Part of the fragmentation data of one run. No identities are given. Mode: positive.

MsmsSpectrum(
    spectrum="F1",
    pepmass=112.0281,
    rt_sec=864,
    mass=[112.0283, 93.0214, 99.0206, 90.0213, 98.9896, 106.0297, 98.0100, 88.9473, 100.0111, 90.9478, 85.0590, 97.0095, 94.0163],
    intensity=[999, 350, 163, 137, 103, 100, 95, 84, 84, 53, 50, 50, 40]
)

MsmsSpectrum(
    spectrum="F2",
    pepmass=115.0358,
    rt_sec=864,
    mass=[115.0352, 78.0505, 90.9473, 108.9526, 97.9669, 110.8639],
    intensity=[999, 300, 228, 166, 139, 83]
)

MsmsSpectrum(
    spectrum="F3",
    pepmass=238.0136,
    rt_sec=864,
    mass=[164.9828, 195.0207, 206.9951, 191.1911, 177.9916, 163.9673, 163.9853, 162.9710, 154.9603, 173.1270, 208.0093, 167.0218, 175.0295, 196.9785, 124.9684, 171.0749, 175.9857, 179.9898, 107.0848, 115.9567, 127.0385, 146.9639, 235.9952, 189.0020, 213.9221, 231.9337, 230.0010, 235.0253, 150.0223, 190.9953, 117.9601, 132.9644, 198.9576, 228.9741, 149.9612, 185.9343],
    intensity=[999, 191, 191, 187, 173, 143, 143, 125, 118, 114, 107, 103, 103, 103, 95, 95, 92, 92, 88, 88, 88, 88, 88, 84, 84, 84, 81, 81, 77, 77, 73, 73, 73, 73, 70, 70]
)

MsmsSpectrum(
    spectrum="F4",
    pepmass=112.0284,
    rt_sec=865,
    mass=[112.0273, 93.0201, 97.0104, 99.0170, 90.0140, 89.0013, 100.0133, 109.0188, 87.0042, 101.0145, 88.0233, 88.9488],
    intensity=[999, 354, 276, 182, 132, 125, 103, 97, 91, 69, 53, 34]
)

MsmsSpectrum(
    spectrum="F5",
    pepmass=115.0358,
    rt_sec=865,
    mass=[115.0374, 104.0108, 90.9449, 113.0153],
    intensity=[999, 158, 140, 103]
)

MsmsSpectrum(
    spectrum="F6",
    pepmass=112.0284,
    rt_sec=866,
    mass=[112.0285, 93.0197, 99.0174, 88.0278, 84.0155, 106.0141, 109.0180, 97.0287, 109.0408, 97.0084, 108.9565, 82.8816],
    intensity=[999, 277, 156, 62, 60, 59, 57, 55, 37, 35, 34, 31]
)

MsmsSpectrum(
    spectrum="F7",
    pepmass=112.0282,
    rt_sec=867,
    mass=[112.0285, 93.0214, 99.0204, 84.0145, 97.0216, 90.0154, 90.9491, 96.0121, 101.0088, 100.0140, 88.9994, 102.0270, 100.9411, 108.9569, 98.0056, 98.9766],
    intensity=[999, 128, 105, 100, 90, 55, 54, 48, 47, 45, 44, 44, 31, 26, 22, 20]
)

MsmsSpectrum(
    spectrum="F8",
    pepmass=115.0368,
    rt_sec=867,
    mass=[115.0382, 90.9479, 96.0063, 113.0124, 87.0441, 108.9497, 74.9363, 97.9653, 94.1218],
    intensity=[999, 302, 146, 133, 129, 102, 98, 84, 58]
)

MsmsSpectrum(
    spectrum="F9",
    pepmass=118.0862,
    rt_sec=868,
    mass=[118.0857, 98.0147],
    intensity=[999, 64]
)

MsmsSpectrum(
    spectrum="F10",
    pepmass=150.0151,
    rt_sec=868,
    mass=[150.0143, 128.0254, 126.9677, 146.9593, 136.0107, 146.0359, 89.0135, 105.0315, 132.0053],
    intensity=[999, 601, 287, 287, 259, 241, 231, 194, 194]
)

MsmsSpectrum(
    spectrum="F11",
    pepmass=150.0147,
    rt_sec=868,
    mass=[150.0115, 104.0355, 132.0984, 136.9975, 112.0244, 101.0144, 127.0351, 131.9991, 84.9541, 103.0429, 88.0718, 115.9524, 140.9503, 116.9676, 130.9991],
    intensity=[999, 597, 572, 512, 463, 439, 426, 341, 329, 304, 292, 268, 256, 219, 171]
)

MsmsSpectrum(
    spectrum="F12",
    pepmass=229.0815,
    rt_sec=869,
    mass=[186.9553, 204.9669, 163.9397, 181.9504, 114.9721, 128.9519, 209.0629, 146.9610, 140.9867, 174.9840, 158.9615, 204.9967, 159.0490, 207.9580, 142.9644, 113.9653, 118.9658, 136.9494, 157.0986, 188.9599, 123.0228, 176.0404, 154.9671, 189.9728, 119.9732, 148.9791, 175.0404, 131.0402, 145.9268, 120.9884, 147.9209, 164.9835, 181.9260, 183.0027, 141.9571, 149.0562],
    intensity=[999, 982, 835, 542, 308, 271, 230, 222, 201, 201, 185, 177, 164, 156, 148, 144, 132, 119, 119, 119, 111, 111, 107, 107, 99, 99, 99, 95, 95, 90, 90, 86, 86, 86, 82, 82]
)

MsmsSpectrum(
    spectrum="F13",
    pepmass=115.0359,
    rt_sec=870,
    mass=[115.0361, 90.9478, 112.0227, 103.0059, 101.0339, 100.9397, 105.9355],
    intensity=[999, 281, 156, 139, 91, 85, 75]
)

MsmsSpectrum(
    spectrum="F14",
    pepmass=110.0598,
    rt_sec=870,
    mass=[87.0045, 110.0581, 96.0098, 78.0000, 86.0074, 97.0092, 99.0126, 95.9806, 98.8527],
    intensity=[999, 799, 370, 234, 161, 156, 132, 112, 54]
)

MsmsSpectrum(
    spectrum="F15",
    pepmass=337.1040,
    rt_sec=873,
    mass=[337.1059, 263.0067, 244.9568, 290.0061, 238.0177, 164.9870, 170.9191, 196.9789, 221.0622, 244.9929, 245.0261, 308.9289, 174.0050, 208.9333, 270.9847, 149.0115, 151.0622, 288.7486, 329.9593, 273.8604, 312.9918, 177.0038, 265.8970, 332.8650, 188.9406, 225.8870, 229.9891, 261.0443, 319.0821, 141.0751, 166.9598, 194.8726, 219.0130, 215.0210, 223.9734, 268.8531],
    intensity=[999, 175, 152, 121, 106, 103, 89, 89, 89, 89, 80, 80, 77, 77, 77, 69, 69, 69, 69, 63, 63, 57, 57, 57, 55, 55, 55, 55, 55, 52, 52, 52, 52, 49, 49, 49]
)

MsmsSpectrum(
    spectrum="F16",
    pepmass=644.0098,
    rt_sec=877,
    mass=[644.0110, 272.3389, 494.8698, 511.8289, 521.7118, 493.5900, 588.8317, 519.3116, 395.8199, 478.9644, 482.8330, 503.3712, 332.2553, 507.3316, 615.0360, 205.9846, 340.8943, 484.3338, 491.9794, 442.4041, 488.9486, 247.9332, 523.6535, 608.7691, 287.8029, 534.8350, 471.0099, 555.1653, 585.7057, 198.8619, 491.8139, 499.2112, 558.8854, 430.9116, 512.8409, 300.0388],
    intensity=[999, 77, 72, 72, 72, 70, 70, 68, 65, 65, 65, 65, 63, 60, 60, 58, 58, 55, 55, 53, 53, 48, 48, 48, 46, 46, 43, 43, 43, 41, 39, 39, 39, 36, 36, 34]
)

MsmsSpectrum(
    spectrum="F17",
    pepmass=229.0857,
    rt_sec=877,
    mass=[186.9583, 163.9412, 229.0878, 181.9515, 204.9571, 141.9546, 187.0368, 128.9555, 146.9602, 131.9765, 223.9813, 174.9851, 181.9812, 137.1676, 112.0317, 129.9530, 114.9690, 119.9767, 177.9809, 216.0825, 149.0137, 160.9731, 137.0233, 150.9836, 168.9038, 178.0677, 135.9500, 148.9801, 187.0763, 107.0846, 147.0453, 153.9526, 145.9578, 186.0740, 118.9398, 146.9286],
    intensity=[999, 770, 638, 546, 427, 277, 255, 238, 229, 211, 211, 194, 189, 185, 167, 163, 154, 150, 145, 141, 132, 132, 128, 128, 123, 123, 119, 114, 114, 110, 110, 110, 106, 106, 101, 101]
)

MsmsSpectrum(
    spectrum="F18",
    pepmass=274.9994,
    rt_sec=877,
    mass=[182.9520, 200.9429, 208.0037, 184.9448, 200.9600, 246.9828, 243.9869, 273.0073, 228.9612, 229.0161, 229.0850, 258.9266, 236.8854, 116.9610, 147.9932, 227.0092, 251.0931, 185.0046, 116.0362, 119.0461, 154.9372, 202.9648, 251.0449, 234.9952, 179.7944, 233.9982, 217.0691, 162.9507, 182.9051, 210.9483, 239.0229, 190.1051, 175.0405, 216.9486, 218.9841, 219.0528],
    intensity=[999, 250, 213, 209, 200, 182, 173, 173, 164, 159, 159, 154, 141, 136, 136, 136, 136, 132, 127, 127, 127, 127, 127, 123, 118, 118, 114, 109, 109, 109, 109, 104, 100, 100, 95, 95]
)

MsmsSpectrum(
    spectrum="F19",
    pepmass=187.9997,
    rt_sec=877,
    mass=[163.9404, 181.9479, 119.9713, 128.9378, 164.9943, 159.9666, 129.9865, 135.9470, 183.9539, 112.0264, 77.0048, 112.9909, 120.0307, 136.9553, 153.9766, 114.9632, 118.9452, 146.9587, 105.9397, 115.9688, 139.9814, 154.9626, 165.9604, 170.9156, 166.9953, 128.0761, 174.9906, 97.9655, 113.9609, 169.1579, 110.9723],
    intensity=[999, 877, 257, 206, 199, 177, 138, 138, 125, 112, 109, 96, 96, 90, 90, 87, 87, 87, 77, 77, 74, 74, 71, 71, 64, 58, 58, 55, 55, 48, 39]
)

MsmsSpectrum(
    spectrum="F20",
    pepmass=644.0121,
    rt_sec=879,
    mass=[644.0120, 455.8461, 520.8641, 453.3417, 361.8398, 249.9169, 375.8221, 507.3686, 517.9198, 149.0168, 385.7138, 439.3691, 479.3764, 485.4422, 559.8497, 409.6624, 400.9145, 486.3537, 371.8696, 412.8802, 419.8531, 488.8690, 475.8820, 489.4391, 488.7679, 582.9819, 550.7896, 460.2695, 509.9003, 619.9966, 496.8296, 370.4276, 470.3646, 420.7788, 494.7355, 554.9319],
    intensity=[999, 119, 119, 115, 112, 105, 101, 101, 101, 98, 98, 98, 98, 98, 98, 94, 91, 91, 87, 84, 84, 84, 80, 80, 77, 77, 73, 70, 70, 70, 66, 63, 63, 56, 56, 56]
)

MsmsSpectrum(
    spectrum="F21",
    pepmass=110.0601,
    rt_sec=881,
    mass=[87.0039, 110.0579, 96.0096, 99.0160, 98.0144, 82.8674, 105.0109, 77.9973],
    intensity=[999, 574, 547, 269, 160, 143, 143, 95]
)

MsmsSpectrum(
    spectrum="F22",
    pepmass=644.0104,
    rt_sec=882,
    mass=[644.0119, 446.9840, 536.2609, 537.4431, 521.2502, 212.9060, 529.8797, 303.9205, 360.4348, 385.8934, 388.8484, 415.8847, 454.3870, 346.8828, 370.9301, 462.8254, 323.3804, 260.9137, 393.8279, 366.8456, 439.4432, 446.3389, 542.3442, 552.0004, 356.8651, 524.8515, 421.9077, 554.8386, 476.8993, 411.0425, 461.3233, 538.8199, 488.0843, 509.8611, 525.3819, 553.3287],
    intensity=[999, 152, 135, 135, 125, 115, 115, 112, 105, 102, 102, 102, 98, 91, 91, 91, 88, 85, 85, 81, 81, 81, 81, 81, 78, 78, 75, 75, 68, 64, 64, 64, 61, 61, 61, 61]
)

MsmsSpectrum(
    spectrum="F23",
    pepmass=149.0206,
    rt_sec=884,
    mass=[132.0061, 130.0830, 120.0279, 131.0020, 89.0579, 104.0076, 129.9323],
    intensity=[999, 545, 439, 318, 242, 242, 182]
)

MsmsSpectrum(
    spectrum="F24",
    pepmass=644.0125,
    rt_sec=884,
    mass=[644.0050, 551.0508, 548.8766, 330.9162, 515.8674, 435.3167, 496.7533, 422.9453, 433.8349, 530.8275, 135.0025, 453.8262, 474.6855, 253.9484, 546.4872, 264.0177, 251.0712, 438.9633, 458.8719, 414.7854, 144.8887, 470.3206, 547.3325, 369.8532, 526.6622, 578.1405, 526.9467, 568.1022, 639.7537, 264.8448],
    intensity=[999, 170, 146, 142, 142, 138, 134, 115, 115, 111, 107, 99, 99, 95, 95, 91, 87, 87, 87, 79, 75, 75, 75, 71, 67, 67, 63, 63, 55, 47]
)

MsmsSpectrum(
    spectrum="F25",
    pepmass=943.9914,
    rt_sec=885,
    mass=[943.9902, 638.0678, 321.1428, 339.9376, 866.0931, 586.2244, 710.7600, 450.4574, 729.1766, 774.4555, 696.8231, 744.7244, 816.7945, 873.0988, 80.9456, 532.7863, 940.3896, 485.2193, 737.6853, 780.2747, 922.0097, 684.6945, 770.5364, 903.4020, 115.0328, 590.8317, 660.0701, 639.7237],
    intensity=[999, 123, 105, 85, 85, 82, 79, 70, 70, 70, 67, 64, 61, 61, 58, 58, 58, 53, 53, 53, 53, 50, 47, 47, 41, 41, 38, 32]
)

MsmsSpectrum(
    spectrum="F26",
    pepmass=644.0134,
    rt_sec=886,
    mass=[644.0090, 113.1354, 394.7795, 508.8214, 499.5802, 294.9745, 528.4821, 288.9628, 512.3130, 536.8007, 457.4607, 547.0662, 412.2256, 439.8556, 537.7901, 439.9248, 489.8795, 555.3538, 320.8736, 404.9324, 485.1715, 383.8956, 466.8890, 526.5252, 385.4015, 330.1142, 393.8024, 474.7522, 314.8470, 440.3139, 478.8388, 494.1859, 603.8834, 323.3554, 584.1733, 530.4183],
    intensity=[999, 107, 103, 103, 100, 97, 97, 94, 91, 91, 87, 87, 84, 84, 84, 78, 78, 78, 74, 74, 74, 71, 71, 71, 68, 65, 65, 65, 61, 61, 61, 61, 61, 55, 52, 49]
)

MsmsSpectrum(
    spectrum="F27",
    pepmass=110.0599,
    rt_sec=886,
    mass=[110.0588, 87.0042, 77.9996, 96.0076, 105.0154, 84.0132, 99.0046, 107.0174, 98.0125, 102.9658],
    intensity=[999, 741, 386, 319, 300, 215, 215, 208, 190, 165]
)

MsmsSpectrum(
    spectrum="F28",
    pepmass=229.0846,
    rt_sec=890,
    mass=[186.9535, 204.9695, 209.0621, 163.9390, 159.9704, 181.9488, 129.9859, 135.9468, 112.0295, 125.0135, 114.9801, 159.0494, 185.1279, 177.9796, 220.9044, 105.9343, 151.0323, 185.9247, 136.9543, 177.0063, 105.0340, 110.9752, 153.9446, 206.0017, 207.0176, 131.0449, 141.9591, 191.9999, 204.9266, 115.0359, 170.0726, 187.0381, 128.0453, 207.9677, 146.9583],
    intensity=[999, 574, 554, 464, 400, 361, 238, 238, 219, 219, 200, 193, 193, 180, 168, 161, 155, 155, 142, 135, 129, 129, 129, 122, 122, 110, 110, 110, 110, 103, 103, 103, 97, 77, 71]
)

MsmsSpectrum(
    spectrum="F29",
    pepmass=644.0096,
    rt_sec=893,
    mass=[644.0104, 534.5372, 374.3256, 492.1794, 475.2037, 490.3444, 498.9254, 355.0905, 440.9273, 506.3153, 513.0202, 186.9458, 555.1968, 600.0645, 568.9819, 533.3708, 622.7838, 329.9776, 503.8654, 529.7896, 626.3784, 272.9655, 395.8196, 595.8413, 302.9135, 479.8820, 548.4820, 596.7618, 502.8571, 586.3026, 554.8512],
    intensity=[999, 127, 123, 106, 102, 102, 98, 91, 91, 91, 91, 88, 88, 84, 81, 74, 70, 67, 67, 67, 67, 63, 63, 63, 60, 56, 56, 56, 49, 49, 46]
)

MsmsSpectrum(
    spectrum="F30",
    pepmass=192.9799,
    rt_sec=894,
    mass=[192.9784, 164.9828, 148.9870, 133.9648, 100.1323, 90.9447, 165.9969, 135.0411, 163.9778, 180.9399, 120.9562, 126.0236, 116.9592, 125.0377, 125.9664, 146.9350, 127.0394, 133.0359, 170.9432, 148.9368, 152.9608, 170.9723, 146.9741, 188.9242, 152.9755, 145.9644, 182.9561, 100.9905, 169.0163, 157.1043, 165.0578, 125.9380, 166.9828, 131.0004, 90.9692, 174.7899],
    intensity=[999, 523, 228, 155, 108, 98, 95, 90, 85, 83, 80, 80, 78, 78, 70, 70, 65, 65, 65, 63, 63, 63, 60, 60, 58, 53, 53, 50, 48, 45, 45, 43, 43, 40, 38, 35]
)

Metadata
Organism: Mus musculus
Mass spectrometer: Bruker impact HD (Q-TOF)
Run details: time: embryonic day 17.5; material: maternal liver
Project: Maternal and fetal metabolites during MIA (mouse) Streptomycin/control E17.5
